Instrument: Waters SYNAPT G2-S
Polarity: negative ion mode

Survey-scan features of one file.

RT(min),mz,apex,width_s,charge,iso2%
6.39,378.156,4.2e2,14,-,-
6.39,419.234,3.5e2,9,-,-
6.41,364.180,3.5e3,5,1,-
6.41,483.186,3.2e3,7,-,-
6.41,470.185,1.7e3,5,-,-
6.41,270.171,1.5e3,7,-,-
6.41,263.129,9.8e2,7,-,-
6.41,358.133,9.4e2,7,-,-
6.41,497.076,9.0e2,21,-,-
6.41,362.164,6.5e2,20,-,-
6.41,276.128,4.9e2,17,-,-
6.41,927.502,4.0e2,10,-,-
6.41,515.288,3.7e2,12,-,-
6.41,163.040,3.1e2,5,-,-
6.44,161.100,4.4e3,5,-,-
6.44,461.109,3.8e3,5,-,-
6.44,388.180,1.5e3,9,-,-
6.44,431.231,1.3e3,6,-,-
6.44,367.177,1.0e3,7,-,-
6.44,423.166,5.7e2,7,-,-
6.44,243.159,4.2e2,7,-,-
6.44,468.952,3.8e2,11,-,-
6.46,212.129,4.9e3,6,1,-
6.46,267.030,3.9e3,3,-,-
6.46,515.158,2.0e3,5,-,-
6.46,268.037,1.8e3,5,-,-
6.46,297.041,8.8e2,4,-,-
6.46,379.013,6.4e2,16,-,-
6.46,244.100,6.4e2,5,-,-
6.46,473.281,6.0e2,8,-,-
6.46,433.244,5.7e2,7,-,-
6.46,257.139,5.1e2,5,-,-
6.46,301.040,4.9e2,7,-,-
6.46,310.167,4.5e2,20,-,-
6.46,323.151,3.4e2,5,-,-
6.46,247.098,3.1e2,8,-,-
6.47,427.199,5.1e3,5,1,-
6.47,345.150,1.7e3,4,-,-
6.47,267.125,1.3e3,4,-,-
6.47,281.140,1.3e3,26,-,-
